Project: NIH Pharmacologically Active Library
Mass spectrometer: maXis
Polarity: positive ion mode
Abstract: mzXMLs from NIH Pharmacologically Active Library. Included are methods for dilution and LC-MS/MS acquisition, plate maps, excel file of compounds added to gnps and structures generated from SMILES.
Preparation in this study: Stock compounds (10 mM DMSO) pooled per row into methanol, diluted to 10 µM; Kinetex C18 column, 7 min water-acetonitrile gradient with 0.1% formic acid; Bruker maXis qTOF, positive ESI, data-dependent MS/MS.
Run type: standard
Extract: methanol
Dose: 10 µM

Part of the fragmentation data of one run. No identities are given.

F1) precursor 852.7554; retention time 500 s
[143.0150, 100] [329.2162, 30] [515.4151, 27] [513.4111, 24] [385.2467, 23] [807.9883, 19] [457.2785, 18] [267.0022, 17] [161.0242, 17] [161.0439, 17] [299.0721, 17] [848.2327, 15] [161.8228, 15] [446.1241, 15]

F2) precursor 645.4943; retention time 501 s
[645.4897, 100] [119.0867, 10] [195.1868, 10] [538.3866, 10] [619.4121, 10] [642.4222, 9] [643.5578, 9] [118.9955, 9] [164.1045, 8] [611.4083, 8] [121.0145, 8] [273.1411, 8] [525.4723, 8] [613.4228, 8]

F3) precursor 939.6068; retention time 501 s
[939.5977, 100] [937.5859, 36] [220.9418, 32] [561.3518, 32] [385.2407, 29] [193.0072, 28] [369.2390, 26] [649.2828, 26] [727.4956, 26] [869.5937, 26] [179.1090, 25] [273.8850, 25] [760.8645, 25] [338.3452, 24]

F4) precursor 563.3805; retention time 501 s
[563.3740, 100] [561.3862, 44] [525.3131, 22] [173.0819, 16] [281.2965, 16] [487.3267, 15] [432.4388, 14] [83.9189, 14] [550.3197, 14] [373.1351, 13] [411.2966, 13] [561.5244, 13] [117.8497, 13] [474.2516, 13]

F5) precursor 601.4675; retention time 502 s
[601.4615, 100] [328.1579, 11] [329.1665, 11] [201.1154, 10] [599.4960, 9] [443.2928, 9] [144.0417, 8] [361.0659, 8] [599.3803, 8] [347.3562, 8] [109.0969, 8] [546.3818, 8] [553.4156, 8] [187.1488, 7]

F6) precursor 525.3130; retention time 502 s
[523.3738, 100] [450.6990, 66] [474.3016, 61] [115.0234, 59] [117.0926, 57] [384.1930, 57] [522.5837, 57] [219.9786, 55] [191.1784, 54] [483.3588, 54] [227.2677, 53] [509.8497, 53] [223.1189, 51] [319.1485, 51]

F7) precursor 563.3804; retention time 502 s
[563.3776, 100] [561.3941, 37] [525.3051, 19] [521.3336, 13] [330.7731, 12] [478.9753, 12] [259.0482, 11] [391.2120, 11] [403.9912, 10] [407.7605, 10] [417.2563, 10] [561.5174, 10] [311.2859, 10] [313.0759, 10]

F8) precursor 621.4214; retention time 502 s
[621.4179, 100] [579.3373, 53] [242.9520, 49] [619.4244, 35] [224.9492, 26] [581.3142, 25] [411.1460, 24] [577.3318, 24] [108.0826, 21] [226.7758, 21] [240.9554, 20] [186.9438, 19] [537.3840, 19] [551.4508, 19]

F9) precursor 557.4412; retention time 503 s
[557.4380, 100] [555.4490, 18] [554.3719, 14] [277.2158, 10] [536.3144, 9] [277.1794, 9] [555.3702, 9] [149.1287, 8] [201.1126, 8] [233.0350, 8] [390.1382, 8] [180.1764, 8] [188.1059, 8] [298.1362, 8]

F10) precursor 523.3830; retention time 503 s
[523.3805, 100] [521.3319, 45] [105.0683, 31] [318.2035, 30] [521.3962, 29] [298.3046, 28] [521.4338, 28] [400.6817, 28] [142.0730, 26] [185.1067, 26] [195.1926, 26] [221.0842, 24] [242.1992, 24] [442.2878, 24]

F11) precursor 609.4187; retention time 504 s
[609.4174, 100] [607.4119, 54] [299.0560, 40] [441.2234, 36] [606.8946, 35] [150.0586, 28] [239.0953, 27] [429.3036, 26] [157.0231, 25] [606.3939, 25] [252.1402, 24] [562.5369, 23] [229.0325, 23] [557.8448, 23]

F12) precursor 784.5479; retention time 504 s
[122.0946, 100] [124.0844, 37] [551.3250, 20] [495.2563, 18] [123.0934, 17] [664.4553, 16] [607.3875, 15] [663.4421, 11] [781.2039, 11] [383.1444, 9] [108.0744, 8] [165.1109, 8] [224.1519, 8] [609.5551, 8]

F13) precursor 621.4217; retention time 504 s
[621.4140, 100] [242.9599, 33] [240.9584, 29] [537.3833, 25] [578.3171, 25] [619.9028, 24] [577.3418, 24] [619.4137, 22] [149.1287, 20] [311.3022, 20] [551.3529, 20] [285.7981, 17] [333.1195, 17] [578.8649, 17]

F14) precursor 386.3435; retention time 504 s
[386.3400, 100] [370.3042, 22] [371.3159, 14] [245.1740, 13] [184.1900, 11] [178.0773, 10] [195.1481, 10] [214.1258, 10] [284.2020, 10] [156.0743, 9] [91.0668, 9] [97.0953, 9] [202.1216, 9] [165.1595, 9]

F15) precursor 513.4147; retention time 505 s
[513.4122, 100] [158.1825, 10] [382.7939, 9] [149.1287, 9] [447.4009, 8] [375.2686, 8] [151.9714, 7] [184.8930, 7] [93.0702, 7] [329.1499, 7] [343.1588, 7] [159.1201, 7] [306.1592, 7] [273.2500, 7]

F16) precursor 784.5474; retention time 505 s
[122.0953, 100] [123.0954, 22] [124.0862, 15] [495.2625, 12] [551.3292, 11] [107.0708, 11] [607.3864, 10] [439.1976, 9] [383.1381, 6] [108.0741, 4] [663.4531, 4] [552.3312, 4] [496.2641, 4] [566.3815, 3]

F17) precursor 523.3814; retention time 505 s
[523.3813, 100] [520.3254, 38] [301.7245, 33] [151.1456, 30] [495.7736, 30] [399.3879, 29] [521.3773, 27] [133.0964, 26] [299.2163, 26] [346.1518, 26] [261.0480, 26] [462.2531, 26] [111.0389, 25] [126.8597, 25]

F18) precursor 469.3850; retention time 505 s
[469.3843, 100] [107.0855, 17] [415.2423, 14] [359.1436, 14] [381.1367, 13] [467.4223, 13] [282.2090, 13] [219.1617, 12] [241.0760, 12] [369.8441, 12] [149.1311, 12] [105.0663, 11] [287.1827, 11] [275.7761, 11]

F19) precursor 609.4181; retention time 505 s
[609.4103, 100] [267.0020, 38] [607.4171, 32] [283.2633, 28] [396.3270, 26] [606.4765, 25] [165.0853, 25] [581.8521, 25] [137.1159, 24] [157.0680, 23] [246.1866, 22] [345.3524, 22] [361.2250, 22] [606.3723, 22]

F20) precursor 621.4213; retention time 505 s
[621.4160, 100] [619.4168, 33] [240.9552, 21] [511.3955, 16] [619.4594, 16] [67.0436, 15] [487.3318, 15] [447.3065, 14] [191.1758, 14] [216.9163, 12] [107.0835, 12] [162.1296, 12] [242.9649, 12] [412.1574, 12]

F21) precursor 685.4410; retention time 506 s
[685.4354, 100] [683.4287, 1]

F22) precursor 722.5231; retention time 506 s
[685.4336, 100] [686.4367, 29] [495.2639, 10] [439.2039, 9] [551.3254, 5] [607.3903, 4] [496.2644, 3]

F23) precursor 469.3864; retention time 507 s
[469.3837, 100] [467.3141, 15] [314.2749, 13] [195.1038, 12] [191.1814, 11] [337.3581, 11] [173.1320, 11] [279.2113, 11] [129.9860, 10] [152.0844, 10] [465.0564, 10] [226.1112, 10] [261.1447, 9] [279.1514, 9]

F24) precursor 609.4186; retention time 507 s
[606.3841, 100] [441.2165, 91] [607.3934, 91] [607.4158, 85] [308.8294, 80] [251.1868, 72] [298.1879, 67] [206.1942, 65] [266.9999, 63] [369.2086, 61] [430.3107, 60] [607.3217, 60] [177.1569, 57] [488.3124, 57]

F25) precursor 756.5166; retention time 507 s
[685.4282, 100] [94.0635, 72] [686.4396, 53] [756.5054, 31] [712.3741, 28] [687.4355, 18] [439.2110, 17] [466.3020, 17] [693.4186, 16] [711.3875, 15] [335.0698, 14] [754.1828, 14] [93.9981, 14] [292.2137, 14]

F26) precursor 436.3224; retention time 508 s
[436.3180, 100] [380.2558, 20] [420.2902, 11] [351.2164, 7] [421.2918, 6] [364.2314, 5] [406.2706, 4] [379.2427, 4] [365.2234, 4] [350.1961, 3] [337.2013, 3] [352.2270, 3] [368.8646, 3] [375.1219, 3]

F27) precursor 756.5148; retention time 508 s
[685.4367, 100] [94.0626, 50] [686.4366, 36] [754.4989, 15] [727.4802, 14] [443.2634, 12] [517.3510, 12] [687.4309, 11] [93.0611, 11] [551.3307, 10] [756.5074, 10] [95.0707, 9] [671.8887, 9] [712.3753, 9]

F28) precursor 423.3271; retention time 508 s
[423.3235, 100] [407.2908, 41] [408.2947, 17] [377.2386, 12] [391.2593, 11] [375.2337, 10] [352.6841, 10] [325.1385, 9] [333.9191, 9] [280.0763, 9] [364.2460, 9] [406.0260, 9] [355.1600, 9] [389.8785, 9]

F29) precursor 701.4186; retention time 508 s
[701.4280, 100] [699.4832, 56] [461.3418, 42] [349.1019, 39] [655.4703, 36] [631.4036, 35] [699.3740, 33] [272.1258, 32] [591.3098, 32] [607.3896, 32] [698.9688, 32] [438.3199, 29] [652.6553, 29] [680.3401, 28]

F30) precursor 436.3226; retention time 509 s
[436.3162, 100] [351.2175, 26] [420.2839, 20] [381.2558, 16] [380.2548, 16] [421.2852, 14] [364.2223, 13] [365.2388, 9] [364.3102, 9] [384.3680, 9] [187.1187, 8] [264.1439, 8] [344.8600, 8] [422.2092, 8]

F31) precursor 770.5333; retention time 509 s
[108.0793, 100] [109.0779, 18] [685.4332, 14] [439.2016, 14] [686.4343, 10] [607.3928, 10] [663.4516, 8] [495.2520, 8] [727.3665, 8] [551.3326, 7] [307.1102, 6] [108.0039, 6] [81.9234, 6] [83.9353, 6]

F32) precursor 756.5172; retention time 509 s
[686.4359, 100] [685.4271, 94] [94.0641, 46] [687.4380, 20] [495.2581, 17] [712.3785, 17] [441.1910, 15] [753.4453, 13] [711.3950, 12] [711.3540, 12] [717.4482, 11] [67.9707, 11] [753.2574, 11] [439.1938, 11]

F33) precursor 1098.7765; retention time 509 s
[436.3186, 100] [437.3219, 27] [438.3222, 11] [418.7573, 6] [437.3726, 5] [252.8640, 5] [685.4396, 5] [436.1676, 5] [439.9418, 5] [117.9058, 5] [105.1192, 5] [344.6900, 5] [350.8515, 5] [302.0560, 4]

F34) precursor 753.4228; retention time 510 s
[685.4326, 100] [686.4372, 67] [709.3791, 53] [94.0639, 51] [711.3751, 48] [712.3860, 47] [693.3372, 29] [710.3803, 27] [695.3270, 20] [687.4261, 18] [691.4250, 14] [691.9119, 12] [54.9102, 11] [441.2830, 11]

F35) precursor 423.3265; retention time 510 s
[353.6736, 100] [352.6850, 64] [366.2419, 59] [407.2862, 54] [222.0193, 51] [353.1593, 47] [129.0569, 42] [421.2578, 42] [351.2207, 36] [354.1887, 36] [116.9783, 35] [127.0052, 35] [147.1154, 34] [263.0452, 33]

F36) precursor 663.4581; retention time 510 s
[495.2635, 100] [439.2014, 91] [383.1403, 74] [551.3257, 40] [327.0770, 38] [440.2056, 34] [496.2675, 32] [384.1422, 22] [552.3308, 22] [607.3864, 15] [328.0798, 9] [307.1072, 8] [608.3873, 8] [251.0446, 8]

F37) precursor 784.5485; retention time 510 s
[122.0955, 100] [124.0866, 15] [123.0930, 11] [607.3837, 8] [495.2621, 7] [551.3276, 6] [107.0719, 5] [439.2000, 4] [552.3215, 3]

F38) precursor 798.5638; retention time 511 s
[136.1104, 100] [137.1091, 29] [134.0925, 13] [439.2030, 10] [551.3248, 8] [121.0833, 8] [138.1097, 7] [795.5511, 6] [120.0749, 6] [495.2659, 6] [796.5460, 6] [608.4044, 6] [496.2773, 6] [135.1011, 5]

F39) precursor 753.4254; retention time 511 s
[685.4310, 100] [709.3732, 93] [711.3755, 82] [710.3747, 50] [686.4318, 49] [94.0643, 42] [687.4368, 36] [712.3838, 30] [692.4091, 20] [693.3407, 17] [751.4869, 14] [647.4199, 14] [691.9052, 14] [695.3278, 13]

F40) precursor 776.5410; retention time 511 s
[495.2567, 100] [607.3871, 90] [551.3234, 90] [496.2721, 62] [439.1973, 48] [552.3271, 44] [110.0773, 41] [663.4385, 40] [608.3846, 40] [773.5297, 36] [440.2069, 35] [114.0887, 31] [383.1427, 27] [554.3384, 26]

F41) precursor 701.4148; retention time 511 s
[699.4612, 100] [686.4330, 50] [698.4268, 46] [467.9576, 43] [493.1973, 43] [697.4488, 43] [564.3461, 42] [698.9822, 41] [301.0471, 40] [671.9557, 39] [140.1483, 38] [551.3105, 38] [645.3509, 38] [697.7905, 32]

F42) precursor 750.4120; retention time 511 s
[685.4300, 100] [709.3813, 79] [711.3759, 45] [710.3790, 30] [686.4385, 20] [693.3455, 18] [694.3526, 15] [713.3914, 15] [655.3132, 14] [712.3721, 13] [696.3450, 11] [315.0547, 10] [131.0774, 10] [710.2327, 9]

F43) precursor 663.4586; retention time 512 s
[495.2646, 100] [439.2018, 95] [383.1394, 75] [551.3281, 48] [496.2682, 39] [327.0775, 37] [440.2048, 25] [552.3309, 20] [384.1423, 15] [607.3900, 14] [251.0457, 7] [608.3904, 7] [497.2700, 6] [307.1077, 6]

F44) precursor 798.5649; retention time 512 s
[136.1108, 100] [137.1090, 25] [134.0928, 21] [439.1927, 17] [121.0855, 12] [495.2579, 12] [383.1391, 10] [138.1024, 10] [795.5284, 9] [108.0751, 9] [796.5461, 9] [665.4633, 9] [135.0963, 8] [607.3882, 7]

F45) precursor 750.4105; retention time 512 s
[709.3771, 100] [685.4329, 83] [711.3768, 68] [710.3769, 57] [712.3854, 27] [653.3093, 21] [686.4341, 19] [693.3574, 13] [333.0726, 11] [696.3457, 11] [521.2303, 10] [694.3609, 10] [607.3851, 10] [387.2062, 9]

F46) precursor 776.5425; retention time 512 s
[607.3851, 100] [495.2646, 84] [496.2695, 60] [551.3217, 51] [439.2039, 50] [608.3785, 44] [147.1206, 44] [440.2000, 34] [383.1390, 33] [663.4574, 32] [439.1708, 24] [552.3182, 24] [445.2820, 23] [363.1761, 22]

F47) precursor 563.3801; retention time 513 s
[393.1623, 100] [561.4024, 65] [561.3608, 53] [449.2234, 48] [243.0644, 40] [337.1038, 40] [400.3395, 39] [470.3121, 39] [561.4474, 36] [267.1225, 35] [481.2787, 35] [519.9944, 35] [505.2676, 32] [552.3493, 32]

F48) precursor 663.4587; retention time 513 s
[495.2647, 100] [439.2018, 97] [383.1393, 69] [551.3265, 45] [496.2679, 38] [327.0773, 32] [440.2040, 30] [384.1426, 20] [552.3293, 17] [607.3878, 15] [608.3896, 9] [251.0454, 8] [497.2699, 7] [441.2088, 6]

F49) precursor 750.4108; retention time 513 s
[709.3775, 100] [685.4313, 93] [710.3766, 52] [711.3790, 49] [712.3734, 24] [686.4247, 22] [686.4548, 22] [693.3525, 20] [695.3436, 18] [687.4515, 17] [694.3572, 15] [653.3110, 13] [495.2641, 11] [305.2266, 9]

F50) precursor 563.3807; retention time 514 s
[563.3790, 100] [561.3956, 33] [449.2275, 17] [278.1412, 14] [449.2646, 13] [507.7220, 12] [299.1234, 12] [337.0947, 11] [315.1115, 11] [523.8774, 11] [450.2152, 10] [521.4657, 10] [219.1736, 10] [339.1040, 9]

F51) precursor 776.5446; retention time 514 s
[607.3889, 100] [495.2616, 86] [551.3294, 74] [114.0874, 57] [383.1373, 47] [663.4446, 28] [496.2558, 28] [439.2041, 28] [608.3874, 28] [497.2726, 25] [496.3286, 24] [108.0780, 22] [114.1307, 22] [694.0001, 22]

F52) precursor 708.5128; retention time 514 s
[495.2691, 100] [551.3237, 55] [496.2647, 53] [439.2017, 52] [440.2087, 47] [705.8110, 41] [497.2695, 39] [383.1373, 34] [647.4164, 33] [607.3820, 31] [608.3980, 31] [439.2350, 30] [490.1348, 30] [313.2734, 27]

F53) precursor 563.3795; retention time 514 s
[563.3716, 100] [561.3959, 20] [262.0938, 15] [449.2926, 13] [396.3106, 13] [172.1092, 12] [560.3852, 12] [400.3784, 11] [209.1337, 11] [259.1858, 11] [517.2963, 11] [251.0317, 10] [488.2895, 10] [237.2957, 9]

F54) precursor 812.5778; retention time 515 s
[150.1259, 100] [148.1098, 37] [151.1242, 23] [147.0885, 14] [149.1112, 13] [608.3975, 12] [685.4384, 11] [735.4412, 9] [607.3786, 9] [96.0858, 9] [132.0829, 9] [149.8902, 9] [136.1014, 9] [135.0996, 8]

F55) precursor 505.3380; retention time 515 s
[505.3340, 100] [502.4607, 35] [215.0936, 27] [429.2700, 26] [489.2972, 24] [403.2671, 23] [127.0367, 22] [247.8912, 22] [389.2693, 22] [484.3654, 22] [495.3165, 22] [178.0823, 20] [433.0806, 20] [465.3197, 20]

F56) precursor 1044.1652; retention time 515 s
[691.9147, 100] [691.4100, 96] [692.4102, 37] [692.9086, 30] [693.4153, 27] [647.4147, 25] [721.3876, 18] [693.9052, 14] [720.3683, 12] [648.4108, 11] [665.3236, 10] [664.2918, 9] [664.4341, 8] [705.3572, 8]

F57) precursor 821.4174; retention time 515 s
[158.0952, 100] [685.4327, 95] [161.1051, 48] [159.0965, 46] [162.1259, 39] [686.4361, 28] [608.3873, 18] [607.3835, 18] [164.1403, 17] [163.1272, 17] [493.3207, 15] [687.4374, 13] [433.8887, 12] [488.8350, 12]

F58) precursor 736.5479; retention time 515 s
[383.1413, 100] [495.2733, 98] [647.4230, 66] [439.1973, 65] [648.4158, 64] [720.3851, 57] [733.5405, 56] [607.3858, 55] [552.3278, 54] [722.3566, 54] [402.2445, 48] [532.5773, 47] [663.4545, 47] [195.8018, 46]

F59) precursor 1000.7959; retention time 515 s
[495.2584, 100] [663.4493, 48] [341.2652, 43] [551.3290, 38] [336.1776, 27] [552.3444, 26] [607.3787, 26] [439.2027, 25] [338.2522, 23] [608.3984, 21] [609.3826, 21] [963.6538, 19] [344.2930, 16] [337.2448, 16]

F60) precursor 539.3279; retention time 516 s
[497.2753, 100] [498.2822, 52] [441.2142, 44] [97.1069, 32] [441.7096, 28] [171.0662, 28] [498.1865, 25] [309.1156, 23] [325.7961, 20] [537.3341, 20] [417.2557, 20] [119.0888, 19] [515.2745, 18] [537.4670, 18]

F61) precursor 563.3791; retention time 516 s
[561.3948, 100] [554.7361, 71] [139.0405, 57] [305.9846, 54] [528.5518, 48] [509.2919, 44] [560.5078, 42] [170.0550, 38] [449.2081, 36] [337.1489, 35] [561.3187, 35] [390.2279, 34] [327.2239, 32] [561.8705, 32]

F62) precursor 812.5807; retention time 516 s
[150.1264, 100] [148.1121, 35] [151.1228, 22] [147.0901, 19] [685.4219, 14] [809.5383, 10] [439.1956, 10] [495.2685, 9] [551.3286, 9] [134.0979, 8] [153.1241, 8] [496.2703, 8] [751.2976, 8] [155.0735, 7]

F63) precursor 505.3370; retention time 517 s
[505.3306, 100] [383.3464, 31] [256.8135, 29] [503.2875, 25] [457.2675, 25] [502.3623, 25] [503.3650, 23] [270.8301, 21] [331.8052, 20] [332.2876, 20] [121.0911, 19] [502.3936, 19] [145.8435, 18] [329.1819, 18]

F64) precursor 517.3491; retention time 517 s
[251.0453, 100] [363.1603, 44] [353.2678, 37] [513.4147, 35] [167.0601, 30] [409.3813, 29] [515.3409, 29] [252.0561, 28] [306.9184, 28] [364.1718, 28] [253.0508, 26] [474.2687, 26] [147.1130, 25] [307.1094, 23]

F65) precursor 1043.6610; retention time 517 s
[691.4122, 100] [691.9155, 95] [692.9146, 73] [692.4058, 71] [647.4179, 42] [693.4098, 41] [693.9155, 39] [664.3067, 17] [385.2838, 16] [695.4152, 14] [720.3780, 14] [648.4200, 14] [722.3770, 13] [723.3648, 13]

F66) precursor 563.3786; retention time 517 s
[563.3741, 100] [561.3895, 15] [561.2487, 13] [523.3625, 13] [560.4002, 12] [115.9045, 12] [561.8666, 12] [445.3612, 11] [561.2817, 11] [520.3570, 10] [394.1584, 10] [218.1551, 9] [560.3625, 9] [558.1644, 9]

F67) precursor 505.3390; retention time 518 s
[505.3369, 100] [364.1739, 33] [53.9777, 28] [503.4030, 27] [247.2087, 24] [133.0927, 23] [400.6696, 22] [503.3433, 22] [346.1035, 21] [97.0267, 21] [422.4112, 20] [503.3112, 15] [485.3827, 11] [171.0612, 8]

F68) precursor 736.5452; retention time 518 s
[734.5448, 100] [551.3272, 82] [327.0911, 70] [495.2574, 67] [716.1490, 67] [699.4531, 62] [159.0674, 61] [663.3954, 61] [662.2910, 59] [496.2743, 58] [692.4485, 54] [404.2353, 53] [594.2513, 53] [693.3969, 53]

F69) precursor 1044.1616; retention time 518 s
[691.9137, 100] [691.4097, 68] [692.4137, 60] [692.9158, 51] [693.4153, 36] [647.4262, 33] [722.3859, 19] [648.4283, 16] [383.2792, 16] [591.3655, 14] [694.4152, 13] [535.2812, 12] [648.4194, 12] [666.2975, 12]

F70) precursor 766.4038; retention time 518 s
[108.0792, 100] [725.3685, 21] [496.2564, 20] [727.3975, 20] [327.0754, 17] [726.3700, 16] [607.3892, 15] [109.0797, 13] [495.2706, 12] [551.3307, 12] [763.5071, 11] [439.1927, 11] [552.3258, 10] [102.1281, 10]

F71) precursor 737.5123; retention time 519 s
[495.2725, 100] [439.1988, 78] [648.4146, 56] [551.3123, 50] [409.2711, 48] [735.4980, 42] [735.9772, 41] [408.2473, 40] [692.9213, 40] [147.1158, 39] [382.7669, 36] [734.7951, 36] [693.4029, 35] [734.4229, 35]

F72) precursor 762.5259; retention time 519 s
[495.2657, 100] [552.3170, 61] [551.3138, 59] [609.3953, 51] [664.3220, 51] [496.2560, 50] [439.1975, 48] [726.4937, 47] [383.1377, 43] [607.3851, 41] [663.4488, 41] [725.3679, 39] [98.8805, 37] [98.9379, 37]

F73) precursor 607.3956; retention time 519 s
[495.2657, 100] [383.1272, 83] [604.4091, 68] [551.3318, 58] [384.1427, 50] [44.9828, 49] [491.9832, 46] [605.8707, 46] [604.7493, 40] [381.3002, 38] [571.3713, 38] [251.0400, 37] [538.8345, 37] [552.3118, 35]

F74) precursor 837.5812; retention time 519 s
[175.1214, 100] [176.1393, 74] [172.1101, 65] [173.0753, 63] [837.5731, 50] [178.1562, 41] [685.4247, 30] [174.1305, 30] [149.1045, 24] [173.1107, 22] [157.1030, 21] [598.8801, 21] [160.0949, 20] [169.9309, 20]

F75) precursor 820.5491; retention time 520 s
[685.4373, 100] [158.0965, 85] [162.1261, 60] [686.4386, 30] [161.1070, 27] [159.0973, 22] [687.4487, 18] [711.9321, 13] [157.0806, 13] [368.3339, 11] [691.2557, 11] [53.0416, 11] [55.0476, 11] [142.0625, 11]

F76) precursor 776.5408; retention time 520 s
[495.2594, 100] [607.3916, 83] [552.3344, 78] [551.3271, 77] [108.0786, 45] [383.1373, 44] [496.2708, 43] [664.4500, 42] [663.4444, 40] [439.2026, 35] [110.0846, 31] [532.0273, 30] [305.1759, 28] [774.8751, 28]

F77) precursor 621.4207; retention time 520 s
[621.4180, 100] [495.2626, 17] [515.3073, 12] [619.4013, 11] [619.4224, 11] [106.0049, 10] [551.3358, 9] [447.3170, 9] [466.4136, 9] [473.2864, 9] [567.3295, 9] [619.5718, 9] [109.1032, 8] [357.1474, 8]

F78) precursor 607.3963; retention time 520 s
[440.2078, 100] [439.1993, 97] [495.2604, 81] [327.0779, 60] [605.4195, 52] [605.0820, 50] [607.4036, 50] [308.1023, 47] [551.3765, 47] [298.8826, 42] [515.0905, 42] [496.2810, 40] [604.8666, 40] [253.0387, 39]

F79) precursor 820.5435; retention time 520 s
[685.4366, 100] [158.0957, 77] [161.1064, 69] [159.0959, 50] [686.4279, 47] [162.1263, 33] [160.1063, 21] [101.9298, 13] [687.4539, 13] [799.5354, 13] [143.0784, 13] [103.8742, 13] [685.3576, 12] [154.1186, 12]

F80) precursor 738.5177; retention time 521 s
[495.2575, 100] [607.3876, 47] [685.4333, 35] [551.3289, 32] [736.4691, 32] [410.2647, 29] [581.8764, 28] [313.2030, 27] [125.8865, 25] [325.2115, 25] [439.2048, 24] [699.9907, 24] [685.4005, 23] [136.1086, 22]

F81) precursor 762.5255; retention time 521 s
[495.2623, 100] [439.1954, 57] [552.3364, 57] [607.3812, 54] [551.3305, 48] [100.0755, 45] [102.0907, 44] [608.3979, 42] [440.2143, 40] [725.4172, 40] [383.1190, 39] [117.0884, 34] [496.2783, 33] [760.8262, 32]

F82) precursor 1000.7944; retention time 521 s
[495.2683, 100] [607.3919, 98] [551.3284, 80] [439.2076, 70] [552.3286, 67] [341.2662, 58] [663.4524, 53] [496.2653, 51] [664.4604, 50] [336.2374, 50] [340.2949, 48] [440.2013, 47] [338.2412, 47] [997.0074, 43]

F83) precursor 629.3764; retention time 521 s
[629.3689, 100] [627.3896, 20] [127.1492, 16] [135.1166, 16] [589.4341, 16] [564.3847, 14] [505.3317, 14] [616.7018, 14] [627.4332, 14] [587.4559, 13] [59.9133, 12] [442.2170, 12] [627.4807, 12] [626.4092, 12]

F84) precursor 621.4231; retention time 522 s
[621.4165, 100] [618.4034, 16] [619.4035, 15] [619.4388, 11] [495.2498, 11] [133.0974, 10] [287.1492, 10] [619.4550, 10] [343.1295, 10] [383.1330, 10] [439.1793, 10] [340.3699, 9] [175.1440, 9] [580.1110, 9]

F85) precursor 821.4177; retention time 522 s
[685.4363, 100] [158.0941, 76] [686.4362, 51] [161.1061, 47] [159.1005, 28] [162.1266, 23] [163.1235, 14] [164.1393, 14] [819.2013, 10] [485.7823, 10] [685.5582, 9] [687.4449, 9] [145.0781, 9] [156.1714, 9]

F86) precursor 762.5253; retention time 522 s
[439.1964, 100] [495.2595, 79] [607.3878, 74] [551.3210, 62] [663.4510, 58] [552.3222, 44] [496.2705, 43] [352.0950, 34] [681.3278, 32] [102.1390, 31] [750.4595, 30] [557.5162, 29] [725.3707, 29] [432.2535, 29]

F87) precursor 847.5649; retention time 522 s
[185.1084, 100] [685.4304, 67] [186.1268, 62] [845.0691, 62] [187.0914, 40] [188.1079, 40] [189.1357, 39] [169.0706, 36] [187.1218, 35] [844.5781, 35] [184.1131, 34] [843.6040, 33] [845.1214, 31] [844.0706, 29]

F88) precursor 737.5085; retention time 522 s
[439.2013, 100] [735.4666, 81] [495.2553, 62] [607.3900, 45] [551.3262, 44] [409.2776, 38] [636.4207, 37] [734.5554, 34] [46.0477, 30] [496.5276, 30] [228.0097, 30] [649.2994, 30] [611.2374, 29] [647.4532, 28]

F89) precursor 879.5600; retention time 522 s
[217.1046, 100] [215.1252, 36] [213.1390, 30] [214.1605, 23] [215.1604, 12] [171.0875, 11] [215.0859, 11] [216.1306, 10] [685.3966, 10] [220.2003, 9] [686.4238, 9] [82.0894, 9] [116.0697, 9] [185.1043, 9]

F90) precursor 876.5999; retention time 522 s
[214.1534, 100] [217.1035, 92] [213.1406, 79] [215.1205, 46] [216.1354, 40] [213.1102, 24] [685.4202, 23] [171.0951, 22] [215.0843, 19] [218.1062, 19] [843.6149, 19] [757.5153, 15] [52.9010, 15] [198.1151, 15]

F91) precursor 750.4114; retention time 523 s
[709.3784, 100] [710.3837, 56] [711.3777, 51] [712.3813, 25] [685.4359, 21] [693.3476, 12] [695.3384, 12] [686.4357, 11] [694.3508, 10] [696.3500, 8] [653.3150, 6] [631.4327, 6] [387.2010, 4] [331.1473, 4]
